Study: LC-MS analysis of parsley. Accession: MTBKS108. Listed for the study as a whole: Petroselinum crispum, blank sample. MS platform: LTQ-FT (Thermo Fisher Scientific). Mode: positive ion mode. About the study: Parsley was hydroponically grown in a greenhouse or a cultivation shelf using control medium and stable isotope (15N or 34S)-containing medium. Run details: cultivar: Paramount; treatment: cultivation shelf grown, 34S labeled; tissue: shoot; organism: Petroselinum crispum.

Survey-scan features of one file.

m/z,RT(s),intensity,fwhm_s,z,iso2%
416.175,1527,8.0e4,34,1,-
437.105,1527,3.9e4,31,-,-
321.082,1527,2.7e4,34,-,-
383.144,1531,9.4e4,18,-,-
339.092,1531,7.3e4,37,1,-
400.146,1531,3.5e4,13,-,-
399.149,1531,2.4e4,35,-,-
296.170,1531,2.1e4,59,-,-
462.160,1536,8.2e4,17,-,-
358.207,1541,6.9e4,18,-,-
424.106,1541,6.2e4,18,-,-
351.104,1541,5.7e4,18,-,-
268.139,1544,2.4e4,56,-,-
418.134,1549,8.2e4,18,-,-
289.068,1549,2.1e4,69,-,-
485.096,1559,4.3e4,13,-,-
303.084,1559,3.4e4,44,-,-
358.170,1564,3.3e4,25,-,-
204.086,1568,1.4e5,22,-,-
540.122,1568,1.2e5,18,-,-
966.125,1568,2.1e4,23,-,-
314.144,1573,1.2e5,29,-,-
335.073,1573,6.4e4,29,-,-
297.117,1573,5.4e4,22,-,-
562.073,1573,3.6e4,30,-,-
675.753,1573,3.5e4,40,-,-
1127.635,1573,3.2e4,36,-,-
750.204,1573,2.9e4,34,-,-
280.139,1573,2.0e4,28,-,-
183.086,1577,1.7e5,165,-,-
562.952,1577,4.1e4,63,-,-
225.097,1577,3.9e4,63,-,-
472.186,1579,1.9e5,17,2,-
582.738,1579,1.9e5,17,-,-
416.175,1579,1.6e5,17,-,-
568.261,1579,1.2e5,17,2,-
575.256,1579,1.0e5,17,-,-
382.206,1579,8.8e4,18,-,-
464.201,1579,7.7e4,17,-,-
471.683,1579,6.8e4,17,-,-
679.319,1579,6.6e4,9,-,-
437.105,1579,6.0e4,13,-,-
741.274,1579,5.5e4,26,-,-
446.230,1579,4.4e4,17,-,-
1124.123,1579,4.0e4,27,-,-
403.136,1579,3.5e4,21,-,-
465.177,1579,2.1e4,20,-,-
431.211,1579,2.1e4,50,-,-
339.091,1582,8.2e4,17,-,-
339.154,1582,8.0e4,13,-,-
414.196,1582,5.8e4,25,-,-
519.212,1582,5.4e4,43,-,-
561.198,1582,4.3e4,29,-,-
386.144,1582,2.2e4,20,-,-
847.063,1589,2.4e4,32,-,-
328.196,1593,1.7e5,27,-,-
300.165,1593,1.6e5,27,-,-
322.097,1593,2.6e4,19,-,-
303.083,1597,6.0e4,19,-,-
282.154,1597,6.0e4,23,-,-
564.133,1597,5.5e4,27,-,-
310.186,1597,2.7e4,26,-,-
516.074,1602,3.7e4,22,-,-
239.058,1602,2.7e4,18,-,-
614.741,1606,4.3e4,91,-,-
516.973,1606,4.2e4,95,-,-
962.245,1606,3.8e4,70,-,-
507.191,1606,3.3e4,17,-,-
673.221,1606,3.2e4,72,-,-
279.009,1606,3.0e4,16,-,-
245.099,1606,2.8e4,16,-,-
464.201,1609,1.9e5,21,2,-
679.317,1609,1.7e5,21,2,-
720.249,1609,1.6e5,29,1,-
471.683,1609,1.5e5,21,-,-
693.793,1609,1.4e5,13,2,-
686.311,1609,1.4e5,16,2,-
691.293,1609,9.4e4,21,-,-
240.144,1609,8.8e4,21,-,-
353.146,1609,8.7e4,21,-,-
785.712,1609,8.1e4,13,-,-
261.073,1609,7.5e4,21,-,-
582.243,1609,6.8e4,16,-,-
280.139,1609,6.8e4,16,-,-
805.351,1609,6.5e4,13,-,-
517.718,1609,5.4e4,63,-,-
667.338,1609,4.3e4,16,-,-
562.072,1609,4.2e4,53,-,-
388.196,1609,4.1e4,16,-,-
483.182,1609,4.1e4,21,-,-
747.090,1609,3.8e4,43,-,-
394.170,1609,3.7e4,12,-,-
489.190,1609,3.2e4,17,-,-
368.604,1609,3.1e4,51,-,-
456.212,1609,3.0e4,16,-,-
489.251,1609,2.8e4,17,-,-
460.755,1609,2.6e4,41,-,-
325.112,1611,1.4e5,16,-,-
361.132,1611,1.3e5,25,2,-
267.144,1611,6.8e4,25,-,-
964.826,1611,6.2e4,59,-,-
382.207,1611,4.9e4,25,-,-
480.167,1611,4.4e4,21,-,-
305.099,1611,3.6e4,16,-,-
291.084,1611,3.5e4,17,-,-
959.685,1611,3.5e4,72,-,-
284.170,1611,3.4e4,25,-,-
462.252,1611,3.2e4,29,-,-
677.023,1611,3.2e4,72,-,-
518.464,1611,3.1e4,41,-,-
425.203,1611,2.0e4,72,-,-
537.181,1614,7.6e4,30,-,-
414.197,1614,6.9e4,18,-,-
321.166,1614,6.3e4,11,-,-
607.280,1614,5.8e4,21,-,-
402.197,1614,4.7e4,19,-,-
435.127,1614,3.9e4,21,-,-
745.371,1618,6.5e4,34,1,-
564.133,1623,4.9e4,13,-,-
328.196,1627,1.8e5,21,-,-
448.217,1627,1.1e5,22,-,-
305.120,1627,1.1e5,21,-,-
466.189,1631,2.1e4,28,-,-
495.110,1636,1.7e5,24,1,10
697.201,1636,4.4e4,16,-,-
393.102,1636,3.9e4,19,-,-
951.256,1636,3.5e4,16,-,-
622.233,1640,1.1e5,32,1,-
253.128,1640,6.4e4,39,-,-
270.154,1640,4.9e4,39,-,-
457.155,1640,4.3e4,24,-,-
479.136,1640,4.2e4,19,-,-
930.326,1640,4.2e4,15,-,-
709.273,1640,3.7e4,20,-,-
312.128,1643,8.4e4,20,-,-
418.206,1643,5.3e4,35,-,-
460.180,1643,4.9e4,20,-,-
249.060,1643,4.4e4,25,-,-
286.129,1643,2.8e4,19,-,-
402.234,1646,6.4e4,19,-,-
604.139,1646,4.5e4,11,-,-
395.130,1646,2.3e4,20,-,-
588.145,1651,5.3e4,20,-,-
402.197,1651,5.2e4,20,-,-
261.019,1651,3.3e4,30,-,-
330.998,1655,6.9e4,27,-,-
298.186,1655,6.5e4,37,-,-
637.289,1655,3.7e4,16,-,-
302.045,1655,3.2e4,25,-,-
537.180,1659,5.6e4,15,-,-
607.280,1659,4.9e4,19,-,-
425.092,1659,2.6e4,21,-,-
756.348,1659,2.4e4,47,-,-
471.133,1659,2.0e4,21,-,-
959.674,1662,2.7e4,30,-,-
721.296,1665,3.5e4,10,-,-
610.566,1665,2.6e4,65,-,-
619.244,1667,1.7e5,14,1,-
728.346,1667,1.1e5,18,-,-
577.270,1667,1.1e5,18,-,-
265.091,1667,1.1e5,18,-,-
559.194,1667,9.0e4,18,2,-
762.223,1667,7.8e4,18,-,-
841.354,1667,6.3e4,10,-,-
259.081,1667,5.8e4,18,-,-
851.297,1667,5.3e4,14,-,-
526.097,1667,5.1e4,49,-,-
551.209,1667,4.7e4,10,-,-
750.209,1667,3.8e4,39,-,-
754.367,1667,3.4e4,10,-,-
409.078,1667,3.2e4,22,-,-
395.112,1667,2.5e4,10,-,-
1382.207,1667,2.3e4,26,-,-
615.170,1669,7.9e4,49,-,-
408.071,1669,5.4e4,47,-,-
735.769,1669,4.0e4,10,-,-
528.111,1669,2.0e4,46,-,-
474.181,1672,1.9e5,18,1,-
666.281,1672,1.1e5,20,1,-
622.234,1672,9.6e4,18,-,-
828.335,1672,6.0e4,23,-,-
495.110,1672,5.9e4,18,-,-
624.306,1677,4.1e4,30,-,-
687.208,1677,4.0e4,18,-,-
453.135,1677,3.1e4,30,-,-
320.133,1685,4.3e4,20,-,-
460.749,1685,2.4e4,30,-,-
457.190,1689,6.7e4,19,-,-
1120.599,1689,3.0e4,27,-,-
673.221,1689,2.6e4,37,-,-
577.270,1692,2.1e5,15,1,-
736.272,1692,2.1e5,15,2,-
427.144,1692,1.7e5,15,-,-
559.193,1692,1.7e5,15,2,-
731.294,1692,1.7e5,15,1,-
841.354,1692,1.6e5,23,-,-
1090.922,1692,1.3e5,9,-,-
912.843,1692,1.3e5,21,2,-
762.222,1692,1.3e5,15,1,-
377.141,1692,1.3e5,21,1,-
